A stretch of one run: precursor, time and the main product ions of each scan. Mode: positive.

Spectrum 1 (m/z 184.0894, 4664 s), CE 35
peak_mz & Intensity \\
69.9561 & 2 \\
85.9825 & 3 \\
100.0702 & 2 \\
130.0043 & 7 \\
137.9824 & 4 \\
139.9576 & 6 \\
143.0004 & 4 \\
147.9314 & 46 \\
156.0999 & 6 \\
166.0672 & 100 \\
169.0868 & 2 \\

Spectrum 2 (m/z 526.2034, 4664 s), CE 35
peak_mz & Intensity \\
165.8757 & 15 \\
167.0944 & 16 \\
177.0441 & 18 \\
180.0330 & 18 \\
192.2362 & 14 \\
206.9473 & 9 \\
224.7713 & 9 \\
228.1602 & 17 \\
236.8983 & 19 \\
251.7925 & 31 \\
273.7145 & 17 \\
279.0645 & 10 \\
283.2300 & 23 \\
295.2675 & 25 \\
326.0369 & 23 \\
338.0002 & 10 \\
351.1198 & 23 \\
367.3744 & 14 \\
378.0806 & 15 \\
405.6531 & 10 \\
407.2274 & 9 \\
434.2243 & 20 \\
436.3801 & 10 \\
444.1440 & 29 \\
444.7985 & 66 \\
463.5319 & 31 \\
465.2651 & 20 \\
468.1750 & 44 \\
472.2603 & 9 \\
479.0110 & 11 \\
480.0886 & 23 \\
484.8900 & 25 \\
490.9285 & 30 \\
507.4908 & 35 \\
508.2939 & 100 \\
509.3400 & 45 \\

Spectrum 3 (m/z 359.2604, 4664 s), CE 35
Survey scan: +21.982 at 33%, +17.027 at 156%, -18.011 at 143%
peak_mz & Intensity \\
162.0340 & 2 \\
220.9546 & 2 \\
228.0309 & 5 \\
230.7657 & 3 \\
233.2108 & 5 \\
247.1284 & 6 \\
251.2378 & 4 \\
265.2779 & 6 \\
269.2022 & 4 \\
271.1046 & 5 \\
278.2435 & 19 \\
313.2194 & 6 \\
331.2254 & 3 \\
341.1190 & 100 \\
341.9196 & 6 \\
350.3874 & 2 \\

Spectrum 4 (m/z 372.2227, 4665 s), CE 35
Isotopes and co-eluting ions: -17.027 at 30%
peak_mz & Intensity \\
135.1504 & 3 \\
175.9853 & 5 \\
190.1827 & 4 \\
190.8631 & 3 \\
200.2218 & 2 \\
205.0860 & 4 \\
211.2642 & 5 \\
212.1732 & 7 \\
236.9973 & 3 \\
276.2531 & 3 \\
279.1794 & 2 \\
283.2382 & 100 \\
291.2097 & 2 \\
297.2130 & 3 \\
300.2968 & 3 \\
309.1407 & 4 \\
312.3870 & 3 \\
323.2406 & 4 \\
324.3049 & 3 \\
326.2342 & 6 \\
327.0876 & 4 \\
337.3416 & 12 \\
340.6762 & 3 \\
343.3708 & 4 \\
344.0417 & 3 \\
345.1610 & 3 \\
352.2325 & 4 \\
354.2388 & 63 \\
355.2168 & 9 \\
356.1313 & 5 \\
358.1013 & 4 \\
363.1911 & 7 \\

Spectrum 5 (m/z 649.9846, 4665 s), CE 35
peak_mz & Intensity \\
209.0807 & 15 \\
271.1204 & 100 \\
272.2001 & 27 \\
293.2083 & 16 \\
295.3307 & 13 \\
323.9445 & 24 \\
407.1553 & 15 \\
419.1447 & 16 \\
420.5115 & 10 \\
434.2227 & 14 \\
441.3311 & 23 \\
449.0622 & 12 \\
459.1760 & 12 \\
461.2366 & 14 \\
468.9949 & 15 \\
515.2953 & 23 \\
519.4299 & 13 \\
533.4744 & 23 \\
535.4293 & 22 \\
561.4017 & 27 \\
570.1501 & 15 \\
575.5748 & 17 \\
585.5867 & 11 \\
587.5401 & 18 \\
589.7206 & 10 \\
591.5110 & 26 \\
593.4476 & 24 \\
594.3610 & 11 \\
603.6856 & 27 \\
605.1142 & 14 \\
606.4758 & 24 \\
613.4789 & 27 \\
615.4053 & 11 \\
616.9772 & 23 \\
631.2397 & 45 \\
632.2520 & 30 \\

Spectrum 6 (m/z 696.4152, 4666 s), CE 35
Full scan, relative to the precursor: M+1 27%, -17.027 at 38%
peak_mz & Intensity \\
224.2621 & 13 \\
251.2642 & 15 \\
262.9610 & 25 \\
307.1819 & 20 \\
331.3708 & 11 \\
335.2531 & 11 \\
341.3778 & 10 \\
346.3621 & 14 \\
350.3613 & 18 \\
354.9624 & 84 \\
371.3541 & 18 \\
374.4101 & 12 \\
380.3560 & 23 \\
391.3698 & 11 \\
425.3222 & 13 \\
450.2012 & 20 \\
466.3425 & 38 \\
471.4150 & 18 \\
515.7811 & 24 \\
516.9073 & 66 \\
533.0501 & 11 \\
534.5085 & 10 \\
540.6025 & 11 \\
549.5618 & 8 \\
578.0342 & 27 \\
605.3046 & 10 \\
606.7104 & 26 \\
630.0502 & 31 \\
638.3470 & 18 \\
640.3236 & 21 \\
642.3310 & 14 \\
661.1769 & 54 \\
666.1329 & 10 \\
669.4780 & 42 \\
678.5128 & 100 \\
679.6061 & 22 \\

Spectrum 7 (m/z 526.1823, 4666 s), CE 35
peak_mz & Intensity \\
149.1055 & 15 \\
151.1187 & 23 \\
228.2390 & 32 \\
244.8212 & 25 \\
265.2995 & 18 \\
276.7241 & 14 \\
322.2733 & 17 \\
326.1381 & 80 \\
349.6526 & 25 \\
353.3196 & 31 \\
359.3612 & 22 \\
363.1025 & 31 \\
369.2178 & 25 \\
392.2031 & 39 \\
395.4450 & 26 \\
397.2214 & 35 \\
409.8763 & 14 \\
424.9823 & 19 \\
431.0901 & 17 \\
435.3599 & 22 \\
436.2917 & 81 \\
439.0928 & 28 \\
440.2787 & 27 \\
452.5108 & 21 \\
459.0660 & 52 \\
461.7822 & 100 \\
464.2916 & 72 \\
466.6977 & 78 \\
468.2432 & 45 \\
471.6966 & 28 \\
481.1992 & 38 \\
491.3208 & 22 \\
494.2670 & 21 \\
507.3972 & 40 \\
508.4872 & 53 \\
509.1503 & 87 \\

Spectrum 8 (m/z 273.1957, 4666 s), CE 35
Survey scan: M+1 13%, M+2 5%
peak_mz & Intensity \\
143.9601 & 78 \\
144.9776 & 100 \\
160.9855 & 51 \\
161.9844 & 76 \\
228.1981 & 2 \\
238.1758 & 2 \\
256.0791 & 10 \\
257.1649 & 64 \\

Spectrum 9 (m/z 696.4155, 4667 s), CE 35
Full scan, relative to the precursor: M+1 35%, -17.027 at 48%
peak_mz & Intensity \\
247.0908 & 36 \\
263.2358 & 17 \\
270.9698 & 8 \\
291.3447 & 20 \\
295.2936 & 24 \\
322.9490 & 7 \\
337.3101 & 19 \\
352.2666 & 7 \\
355.0591 & 51 \\
360.3722 & 23 \\
361.4371 & 9 \\
407.4440 & 7 \\
444.3564 & 7 \\
459.8486 & 8 \\
461.3168 & 17 \\
499.1902 & 7 \\
508.1235 & 15 \\
515.0262 & 8 \\
517.0391 & 26 \\
524.1961 & 9 \\
534.2946 & 18 \\
549.7036 & 9 \\
551.2209 & 12 \\
565.3799 & 12 \\
580.6385 & 31 \\
606.3636 & 13 \\
622.4750 & 14 \\
627.0533 & 8 \\
635.5441 & 68 \\
636.5582 & 10 \\
650.8896 & 26 \\
652.0963 & 36 \\
664.2181 & 45 \\
674.3266 & 8 \\
678.1910 & 100 \\
678.9630 & 12 \\

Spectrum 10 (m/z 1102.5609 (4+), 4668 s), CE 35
peak_mz & Intensity \\
431.5727 & 9 \\
455.2759 & 10 \\
585.4608 & 22 \\
699.9066 & 19 \\
778.4911 & 9 \\
791.4250 & 12 \\
793.3732 & 20 \\
869.4535 & 21 \\
875.2295 & 10 \\
938.1599 & 32 \\
979.4669 & 7 \\
986.1978 & 8 \\
1032.9943 & 25 \\
1042.3092 & 9 \\
1043.2424 & 25 \\
1058.2780 & 10 \\
1066.4893 & 36 \\
1069.2451 & 100 \\
1080.0957 & 26 \\
1085.5654 & 8 \\
1151.1628 & 50 \\
1177.6046 & 45 \\
1178.5507 & 24 \\
1234.8016 & 21 \\
1268.1267 & 31 \\
1300.5662 & 39 \\
1327.6750 & 8 \\
1376.5511 & 42 \\
1377.2153 & 8 \\
1580.4778 & 13 \\
1628.5385 & 24 \\
1699.0253 & 12 \\
1725.6744 & 33 \\
1734.3264 & 24 \\
1799.5148 & 40 \\
1849.3104 & 14 \\

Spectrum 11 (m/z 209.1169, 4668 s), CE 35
peak_mz & Intensity \\
167.9853 & 42 \\
177.0589 & 8 \\
181.1363 & 12 \\
194.0385 & 100 \\

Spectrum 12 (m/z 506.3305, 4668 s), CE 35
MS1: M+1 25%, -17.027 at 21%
peak_mz & Intensity \\
184.0181 & 4 \\
195.0502 & 8 \\
207.9760 & 5 \\
221.2361 & 5 \\
222.8715 & 3 \\
245.1289 & 6 \\
252.8786 & 13 \\
281.0515 & 4 \\
282.1377 & 4 \\
301.1411 & 32 \\
302.2161 & 33 \\
308.2732 & 10 \\
324.0175 & 4 \\
327.1626 & 18 \\
337.0325 & 3 \\
340.1303 & 8 \\
353.3435 & 5 \\
366.6968 & 6 \\
370.9087 & 5 \\
383.3523 & 3 \\
406.4716 & 5 \\
415.3148 & 3 \\
420.4068 & 5 \\
432.2876 & 3 \\
444.3694 & 6 \\
445.3333 & 11 \\
446.3420 & 16 \\
452.2488 & 9 \\
457.3373 & 5 \\
458.3551 & 7 \\
460.9320 & 9 \\
462.2609 & 6 \\
469.9832 & 17 \\
471.0905 & 38 \\
478.3864 & 8 \\
488.4794 & 100 \\

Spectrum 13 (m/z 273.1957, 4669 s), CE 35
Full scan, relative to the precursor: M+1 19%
peak_mz & Intensity \\
130.0096 & 2 \\
144.0112 & 92 \\
144.9852 & 100 \\
160.9789 & 58 \\
162.0469 & 61 \\
238.0963 & 3 \\
256.1255 & 16 \\
257.1215 & 61 \\

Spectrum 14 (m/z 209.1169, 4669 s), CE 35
peak_mz & Intensity \\
168.0308 & 41 \\
177.0237 & 8 \\
180.9975 & 13 \\
194.0233 & 100 \\

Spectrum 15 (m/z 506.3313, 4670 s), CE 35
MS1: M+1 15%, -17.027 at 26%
peak_mz & Intensity \\
192.1216 & 5 \\
206.2258 & 6 \\
211.1219 & 4 \\
219.1626 & 4 \\
223.0995 & 10 \\
235.1725 & 6 \\
249.0735 & 5 \\
251.1606 & 5 \\
271.9182 & 7 \\
279.1548 & 5 \\
283.2886 & 5 \\
285.2701 & 9 \\
293.2204 & 6 \\
293.9427 & 6 \\
297.0756 & 10 \\
300.1622 & 6 \\
301.1260 & 34 \\
302.0944 & 47 \\
326.2948 & 6 \\
327.2279 & 25 \\
353.1028 & 4 \\
405.1532 & 8 \\
406.0798 & 9 \\
411.3282 & 4 \\
424.7012 & 11 \\
432.7131 & 5 \\
444.6574 & 5 \\
446.4289 & 7 \\
448.4084 & 7 \\
452.8036 & 6 \\
463.4312 & 6 \\
470.5438 & 13 \\
471.2107 & 22 \\
479.3162 & 4 \\
488.4461 & 100 \\
489.1933 & 25 \\

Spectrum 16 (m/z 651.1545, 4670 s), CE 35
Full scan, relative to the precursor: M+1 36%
peak_mz & Intensity \\
271.1322 & 100 \\
433.0493 & 3 \\
475.0360 & 3 \\
519.0336 & 60 \\
565.1059 & 4 \\

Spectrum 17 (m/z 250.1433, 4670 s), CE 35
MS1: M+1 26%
peak_mz & Intensity \\
80.0462 & 3 \\
102.0736 & 6 \\
109.0975 & 6 \\
110.0652 & 2 \\
117.8432 & 10 \\
127.0123 & 5 \\
135.0636 & 2 \\
136.0706 & 22 \\
137.9961 & 3 \\
148.1622 & 3 \\
162.1458 & 8 \\
164.0660 & 4 \\
165.0090 & 3 \\
166.0609 & 4 \\
171.0948 & 4 \\
172.7982 & 13 \\
174.2173 & 14 \\
176.0479 & 3 \\
180.0443 & 8 \\
191.9196 & 3 \\
194.1842 & 35 \\
202.1538 & 8 \\
204.0807 & 76 \\
206.1733 & 5 \\
208.1823 & 17 \\
208.9655 & 13 \\
218.9684 & 8 \\
220.8753 & 2 \\
222.1628 & 59 \\
232.1005 & 100 \\
233.0602 & 31 \\
241.2056 & 4 \\

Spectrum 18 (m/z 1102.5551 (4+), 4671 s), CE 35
peak_mz & Intensity \\
405.4644 & 20 \\
425.2428 & 8 \\
479.5045 & 29 \\
590.0555 & 12 \\
683.9229 & 28 \\
829.9917 & 17 \\
839.7825 & 19 \\
904.1876 & 23 \\
937.9984 & 20 \\
940.0728 & 20 \\
969.4253 & 20 \\
981.6709 & 21 \\
992.2676 & 22 \\
1001.4353 & 13 \\
1032.6040 & 56 \\
1064.3494 & 39 \\
1065.1854 & 63 \\
1073.4637 & 12 \\
1075.4628 & 10 \\
1080.2375 & 34 \\
1113.4735 & 53 \\
1178.1011 & 27 \\
1220.6694 & 16 \\
1237.3176 & 17 \\
1267.2516 & 100 \\
1295.6155 & 15 \\
1300.1993 & 27 \\
1376.3392 & 34 \\
1425.4135 & 9 \\
1498.7134 & 8 \\
1580.0005 & 16 \\
1610.7715 & 24 \\
1646.9164 & 17 \\
1678.8333 & 40 \\
1808.3920 & 37 \\
1810.9138 & 20 \\

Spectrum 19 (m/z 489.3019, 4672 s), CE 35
peak_mz & Intensity \\
147.0342 & 10 \\
151.1340 & 2 \\
215.1896 & 13 \\
221.1414 & 6 \\
233.2000 & 9 \\
235.1127 & 3 \\
251.2073 & 22 \\
289.2263 & 6 \\
307.1173 & 8 \\
325.3414 & 100 \\
445.4727 & 2 \\
471.3048 & 31 \\

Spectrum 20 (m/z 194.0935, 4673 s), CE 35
peak_mz & Intensity \\
101.9575 & 5 \\
115.9110 & 12 \\
118.9148 & 3 \\
129.9468 & 8 \\
131.0020 & 8 \\
132.0957 & 6 \\
132.9507 & 43 \\
134.0187 & 18 \\
143.9636 & 15 \\
147.0375 & 32 \\
151.0480 & 4 \\
158.0750 & 2 \\
161.0047 & 27 \\
162.0683 & 31 \\
163.0090 & 97 \\
164.9504 & 72 \\
175.0343 & 3 \\
176.1627 & 2 \\
177.1587 & 7 \\
178.9504 & 100 \\

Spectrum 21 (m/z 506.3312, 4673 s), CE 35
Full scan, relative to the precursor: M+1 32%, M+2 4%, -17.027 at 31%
peak_mz & Intensity \\
149.1250 & 5 \\
193.2088 & 7 \\
225.0688 & 5 \\
237.1932 & 9 \\
277.1790 & 4 \\
281.1986 & 8 \\
293.3317 & 6 \\
298.8651 & 7 \\
301.0974 & 4 \\
307.1052 & 12 \\
310.3077 & 7 \\
321.2023 & 8 \\
325.0647 & 12 \\
333.1623 & 12 \\
337.6625 & 6 \\
342.2651 & 5 \\
345.2128 & 6 \\
347.1348 & 5 \\
349.4103 & 6 \\
361.3228 & 8 \\
363.1157 & 14 \\
403.0654 & 7 \\
419.2145 & 18 \\
421.1579 & 12 \\
422.8875 & 9 \\
433.3619 & 9 \\
445.4740 & 6 \\
447.2746 & 18 \\
449.2495 & 20 \\
457.2362 & 5 \\
471.2752 & 20 \\
472.3665 & 27 \\
477.0862 & 16 \\
489.3244 & 100 \\
489.9297 & 4 \\
491.2628 & 11 \\

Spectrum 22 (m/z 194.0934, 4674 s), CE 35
peak_mz & Intensity \\
101.9662 & 4 \\
115.9494 & 12 \\
118.9707 & 3 \\
129.9671 & 8 \\
131.0721 & 8 \\
132.0046 & 5 \\
132.9688 & 42 \\
134.0753 & 17 \\
143.9777 & 16 \\
147.0036 & 31 \\
151.0920 & 3 \\
160.9979 & 28 \\
162.0287 & 32 \\
163.0763 & 92 \\
164.9632 & 66 \\
175.0904 & 4 \\
177.0304 & 7 \\
179.0020 & 100 \\

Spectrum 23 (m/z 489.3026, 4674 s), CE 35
peak_mz & Intensity \\
147.0343 & 8 \\
215.1268 & 9 \\
221.1927 & 8 \\
233.1903 & 15 \\
235.2773 & 5 \\
251.0909 & 21 \\
269.0727 & 7 \\
271.1920 & 3 \\
289.1827 & 10 \\
307.1792 & 11 \\
325.3045 & 100 \\
471.2486 & 31 \\

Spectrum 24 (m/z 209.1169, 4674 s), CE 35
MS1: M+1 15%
peak_mz & Intensity \\
121.0763 & 3 \\
121.9993 & 5 \\
150.1250 & 6 \\
152.0267 & 2 \\
163.0827 & 4 \\
168.1138 & 45 \\
169.0297 & 100 \\
177.0646 & 4 \\
178.1119 & 17 \\
179.0766 & 8 \\
180.0140 & 3 \\
181.0568 & 17 \\
182.0968 & 58 \\
192.0681 & 2 \\
194.0161 & 10 \\
195.0291 & 80 \\

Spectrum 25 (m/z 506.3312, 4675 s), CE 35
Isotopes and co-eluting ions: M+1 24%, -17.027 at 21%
peak_mz & Intensity \\
184.0457 & 6 \\
217.0964 & 8 \\
253.2105 & 14 \\
279.3298 & 6 \\
290.9774 & 13 \\
295.3042 & 9 \\
298.1906 & 16 \\
299.3242 & 6 \\
302.0496 & 8 \\
302.9511 & 11 \\
305.2427 & 12 \\
325.0828 & 8 \\
333.0895 & 7 \\
335.3203 & 27 \\
337.3214 & 11 \\
349.2853 & 8 \\
375.3793 & 16 \\
377.7960 & 9 \\
387.1251 & 14 \\
400.6846 & 8 \\
403.3015 & 15 \\
405.3771 & 9 \\
407.3532 & 8 \\
411.5035 & 10 \\
419.3393 & 10 \\
445.9211 & 9 \\
447.2748 & 24 \\
449.2988 & 36 \\
463.5227 & 9 \\
472.0444 & 55 \\
475.2639 & 6 \\
480.4328 & 6 \\
488.4051 & 7 \\
489.3433 & 100 \\
490.0567 & 14 \\
492.5748 & 6 \\

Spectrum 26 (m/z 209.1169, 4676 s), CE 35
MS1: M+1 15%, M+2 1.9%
peak_mz & Intensity \\
120.9898 & 3 \\
122.0588 & 4 \\
150.0547 & 6 \\
163.0170 & 3 \\
167.9797 & 45 \\
169.0623 & 100 \\
178.1095 & 20 \\
179.0105 & 9 \\
180.0781 & 2 \\
181.0128 & 14 \\
182.0533 & 49 \\
192.1323 & 3 \\
194.0206 & 9 \\
195.0327 & 80 \\

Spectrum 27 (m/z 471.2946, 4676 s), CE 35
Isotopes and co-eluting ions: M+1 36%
peak_mz & Intensity \\
171.0902 & 4 \\
183.0143 & 6 \\
200.9425 & 4 \\
215.1170 & 6 \\
217.1755 & 25 \\
233.1561 & 4 \\
235.2349 & 23 \\
241.1805 & 6 \\
245.2414 & 5 \\
247.1841 & 4 \\
250.9965 & 3 \\
259.1712 & 3 \\
275.2339 & 4 \\
277.3469 & 5 \\
289.1947 & 7 \\
297.1641 & 5 \\
301.3318 & 5 \\
307.2369 & 6 \\
309.3224 & 100 \\
315.2694 & 6 \\
319.2339 & 7 \\
325.2980 & 10 \\
333.2819 & 5 \\
336.9246 & 3 \\
343.2385 & 17 \\
349.2960 & 5 \\
351.3727 & 4 \\
361.3758 & 9 \\
367.2438 & 4 \\
375.2236 & 3 \\
379.2871 & 8 \\
399.3373 & 4 \\
417.4067 & 34 \\
430.1234 & 9 \\
435.3349 & 25 \\
453.2804 & 54 \\

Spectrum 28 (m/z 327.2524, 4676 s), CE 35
peak_mz & Intensity \\
109.1314 & 2 \\
110.9651 & 2 \\
129.0764 & 4 \\
137.0741 & 2 \\
143.0056 & 3 \\
155.0818 & 3 \\
174.9191 & 5 \\
209.1765 & 2 \\
213.1085 & 8 \\
217.1724 & 14 \\
227.1395 & 4 \\
235.1909 & 30 \\
237.0975 & 4 \\
249.1659 & 7 \\
250.9404 & 23 \\
253.1131 & 4 \\
281.2203 & 3 \\
291.3147 & 4 \\
298.7851 & 2 \\
309.2530 & 100 \\

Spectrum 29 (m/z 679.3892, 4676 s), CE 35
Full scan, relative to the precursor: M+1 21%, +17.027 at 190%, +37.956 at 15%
peak_mz & Intensity \\
204.9789 & 20 \\
252.2275 & 24 \\
258.0195 & 22 \\
270.8339 & 53 \\
287.9619 & 16 \\
309.1538 & 29 \\
320.0154 & 16 \\
337.2674 & 29 \\
351.0490 & 17 \\
382.8474 & 15 \\
417.1390 & 43 \\
449.2817 & 25 \\
465.2621 & 41 \\
469.2449 & 18 \\
473.5286 & 46 \\
481.4687 & 61 \\
483.1645 & 24 \\
486.2712 & 46 \\
503.3446 & 27 \\
511.4563 & 24 \\
517.1697 & 49 \\
521.5445 & 41 \\
532.4775 & 35 \\
545.3776 & 26 \\
551.4794 & 64 \\
563.5823 & 41 \\
565.3805 & 53 \\
593.1094 & 30 \\
619.3619 & 96 \\
621.0376 & 16 \\
629.3303 & 40 \\
632.8519 & 62 \\
647.3683 & 34 \\
651.5084 & 37 \\
660.9213 & 41 \\
661.5794 & 100 \\

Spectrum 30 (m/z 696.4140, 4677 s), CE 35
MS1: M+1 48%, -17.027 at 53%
peak_mz & Intensity \\
241.8218 & 15 \\
246.0405 & 20 \\
263.9709 & 15 \\
270.9908 & 27 \\
284.2809 & 13 \\
299.1705 & 17 \\
307.2921 & 17 \\
311.2230 & 13 \\
317.2216 & 100 \\
337.0916 & 18 \\
376.2633 & 23 \\
399.1028 & 12 \\
403.1441 & 15 \\
413.0834 & 14 \\
419.0681 & 13 \\
436.9812 & 17 \\
443.2048 & 23 \\
449.0733 & 50 \\
463.2783 & 42 \\
467.4457 & 51 \\
484.8774 & 24 \\
523.6099 & 13 \\
525.2426 & 14 \\
562.6353 & 15 \\
563.2538 & 19 \\
564.9858 & 93 \\
567.2380 & 18 \\
591.0953 & 28 \\
606.9864 & 22 \\
618.2691 & 17 \\
623.6679 & 17 \\
630.1862 & 20 \\
652.8660 & 12 \\
662.6799 & 21 \\
679.0362 & 34 \\
679.6390 & 37 \\

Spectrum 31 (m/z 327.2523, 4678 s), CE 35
peak_mz & Intensity \\
111.0045 & 2 \\
128.9892 & 3 \\
143.0168 & 5 \\
155.1028 & 2 \\
174.9385 & 4 \\
209.1368 & 2 \\
213.1976 & 4 \\
217.2266 & 16 \\
227.0435 & 5 \\
235.1936 & 29 \\
237.1888 & 3 \\
249.0978 & 8 \\
250.8851 & 21 \\
253.1359 & 5 \\
281.1986 & 4 \\
291.1152 & 3 \\
309.1922 & 100 \\

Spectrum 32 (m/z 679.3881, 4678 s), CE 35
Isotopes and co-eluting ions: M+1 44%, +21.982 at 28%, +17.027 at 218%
peak_mz & Intensity \\
223.2632 & 18 \\
271.2087 & 100 \\
311.1431 & 18 \\
329.2368 & 18 \\
337.3027 & 26 \\
377.4623 & 20 \\
401.1407 & 26 \\
441.0745 & 34 \\
447.5248 & 30 \\
449.4067 & 22 \\
469.1238 & 44 \\
481.2011 & 29 \\
504.5712 & 29 \\
507.3831 & 29 \\
512.0114 & 26 \\
518.1026 & 16 \\
518.9033 & 23 \\
524.1608 & 23 \\
531.2249 & 27 \\
547.2833 & 30 \\
549.1647 & 25 \\
556.7736 & 75 \\
561.6307 & 21 \\
563.3948 & 19 \\
589.4111 & 32 \\
591.2101 & 16 \\
598.4136 & 17 \\
605.3275 & 30 \\
617.4522 & 17 \\
619.2519 & 71 \\
625.4253 & 28 \\
636.9687 & 24 \\
647.3176 & 43 \\
651.6016 & 20 \\
661.1742 & 81 \\
662.1318 & 29 \\

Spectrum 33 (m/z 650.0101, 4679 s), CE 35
peak_mz & Intensity \\
243.2210 & 9 \\
271.1476 & 100 \\
272.3273 & 38 \\
283.2616 & 11 \\
319.1567 & 13 \\
323.0163 & 42 \\
327.2076 & 10 \\
349.1424 & 16 \\
351.1935 & 10 \\
375.1426 & 9 \\
391.0834 & 11 \\
404.9962 & 11 \\
425.3104 & 12 \\
426.2297 & 13 \\
431.1820 & 19 \\
443.4041 & 11 \\
447.3517 & 17 \\
469.0304 & 20 \\
475.2372 & 23 \\
476.0859 & 23 \\
512.4645 & 13 \\
513.1808 & 11 \\
518.1115 & 12 \\
519.4713 & 30 \\
521.2100 & 10 \\
529.3541 & 12 \\
535.3809 & 16 \\
549.3934 & 14 \\
561.3167 & 15 \\
589.3000 & 79 \\
591.3410 & 19 \\
603.6481 & 10 \\
613.2108 & 17 \\
615.7779 & 11 \\
631.3229 & 67 \\
632.2213 & 14 \\

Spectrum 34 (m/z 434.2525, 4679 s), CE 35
peak_mz & Intensity \\
145.8914 & 4 \\
156.9346 & 7 \\
173.1360 & 3 \\
184.8573 & 3 \\
234.1178 & 6 \\
255.9425 & 4 \\
270.2207 & 5 \\
271.2320 & 100 \\
272.1597 & 46 \\
273.0348 & 6 \\
275.8741 & 4 \\
277.9183 & 8 \\
300.3737 & 4 \\
301.0616 & 3 \\
304.2472 & 7 \\
312.1340 & 3 \\
316.9846 & 3 \\
319.3480 & 3 \\
337.1784 & 6 \\
343.2731 & 3 \\
349.9023 & 11 \\
360.3446 & 8 \\
365.0899 & 5 \\
374.3062 & 9 \\
385.2347 & 16 \\
387.4287 & 11 \\
388.4067 & 3 \\
389.2408 & 7 \\
392.4486 & 12 \\
403.3728 & 5 \\
405.3539 & 5 \\
414.4358 & 6 \\
416.2376 & 86 \\
417.0725 & 3 \\
420.3455 & 25 \\
425.1252 & 3 \\

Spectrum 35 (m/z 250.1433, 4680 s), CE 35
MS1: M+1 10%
peak_mz & Intensity \\
80.9553 & 6 \\
81.9972 & 5 \\
97.0385 & 6 \\
104.8706 & 5 \\
106.9566 & 3 \\
116.9441 & 5 \\
120.9670 & 5 \\
122.0358 & 3 \\
122.9997 & 4 \\
134.9950 & 7 \\
145.0408 & 4 \\
149.0820 & 3 \\
153.1597 & 6 \\
155.0536 & 4 \\
163.0196 & 13 \\
173.1490 & 4 \\
174.9516 & 14 \\
180.0123 & 3 \\
181.1171 & 3 \\
187.1764 & 12 \\
189.1740 & 6 \\
190.9887 & 8 \\
193.1181 & 11 \\
195.1313 & 20 \\
205.1327 & 23 \\
207.0183 & 11 \\
207.8069 & 7 \\
215.0216 & 20 \\
219.1041 & 8 \\
223.1416 & 37 \\
229.1207 & 3 \\
230.2053 & 7 \\
233.0037 & 100 \\
234.1389 & 7 \\
234.9741 & 4 \\
236.1313 & 11 \\

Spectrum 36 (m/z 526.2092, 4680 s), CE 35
peak_mz & Intensity \\
177.1375 & 15 \\
208.1075 & 19 \\
209.0784 & 7 \\
218.7858 & 11 \\
224.1629 & 14 \\
229.2760 & 18 \\
273.8348 & 15 \\
286.0284 & 13 \\
326.4020 & 10 \\
328.0121 & 19 \\
347.0162 & 8 \\
348.3851 & 11 \\
352.7232 & 14 \\
355.0903 & 50 \\
359.0826 & 8 \\
364.2668 & 13 \\
393.3616 & 42 \\
396.4873 & 31 \\
428.3382 & 14 \\
429.4647 & 10 \\
433.0869 & 10 \\
435.4106 & 70 \\
438.2453 & 26 \\
448.4753 & 34 \\
451.4624 & 38 \\
459.2872 & 17 \\
467.2968 & 17 \\
472.4677 & 13 \\
480.6612 & 11 \\
493.6993 & 9 \\
495.1331 & 33 \\
507.3355 & 40 \\
508.4214 & 100 \\
509.2438 & 68 \\
509.8932 & 24 \\
517.3160 & 16 \\

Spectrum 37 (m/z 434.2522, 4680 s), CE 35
peak_mz & Intensity \\
159.0173 & 5 \\
176.9334 & 3 \\
181.0316 & 4 \\
210.9801 & 4 \\
241.2995 & 6 \\
259.0386 & 4 \\
271.0530 & 30 \\
272.1146 & 100 \\
272.8298 & 4 \\
273.7527 & 10 \\
286.9794 & 9 \\
288.2155 & 3 \\
291.2994 & 4 \\
299.8826 & 5 \\
306.1371 & 4 \\
329.7109 & 10 \\
333.3149 & 9 \\
337.3309 & 8 \\
338.9096 & 6 \\
343.1501 & 6 \\
347.8279 & 11 \\
350.8334 & 4 \\
372.4406 & 5 \\
374.2813 & 6 \\
375.1394 & 3 \\
387.9848 & 7 \\
389.1148 & 4 \\
397.7588 & 14 \\
399.4528 & 10 \\
405.2351 & 6 \\
406.1837 & 17 \\
416.2539 & 48 \\
417.3618 & 7 \\
419.8308 & 6 \\
424.8983 & 8 \\
430.1946 & 8 \\

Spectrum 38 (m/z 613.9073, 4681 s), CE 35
peak_mz & Intensity \\
209.1423 & 18 \\
276.9838 & 18 \\
278.1384 & 22 \\
279.3074 & 16 \\
293.0958 & 40 \\
323.4012 & 39 \\
335.2921 & 38 \\
341.3677 & 100 \\
351.2351 & 28 \\
353.4304 & 56 \\
367.2797 & 16 \\
381.2676 & 28 \\
405.4803 & 24 \\
413.0895 & 20 \\
423.0884 & 21 \\
425.2208 & 17 \\
429.1981 & 21 \\
456.1837 & 20 \\
470.7762 & 17 \\
477.0872 & 16 \\
479.4350 & 50 \\
481.2530 & 39 \\
483.4205 & 56 \\
499.4101 & 28 \\
513.1596 & 16 \\
525.2352 & 26 \\
530.3632 & 22 \\
539.0959 & 66 \\
547.2037 & 26 \\
551.1511 & 38 \\
553.4736 & 51 \\
568.6127 & 21 \\
577.2023 & 21 \\
585.3588 & 17 \\
595.4410 & 100 \\
596.4081 & 65 \\

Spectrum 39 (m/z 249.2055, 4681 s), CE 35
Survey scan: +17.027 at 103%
peak_mz & Intensity \\
100.9832 & 5 \\
115.0029 & 19 \\
116.9504 & 11 \\
159.0494 & 2 \\
164.9515 & 2 \\
173.0441 & 97 \\
174.9799 & 8 \\
189.0933 & 3 \\
193.0345 & 7 \\
203.2281 & 7 \\
207.1146 & 6 \\
212.9578 & 3 \\
227.9939 & 100 \\
231.1028 & 26 \\
234.0141 & 3 \\
235.1771 & 3 \\

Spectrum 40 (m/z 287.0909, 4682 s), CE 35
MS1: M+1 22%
peak_mz & Intensity \\
200.9949 & 2 \\
202.9363 & 100 \\

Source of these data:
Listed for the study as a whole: Petroselinum crispum, blank sample
MS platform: LTQ-FT (Thermo Fisher Scientific)
Sample: organism: Petroselinum crispum; cultivar: Paramount; tissue: shoot; treatment: greenhouse grown
Project: LC-MS analysis of parsley
Repository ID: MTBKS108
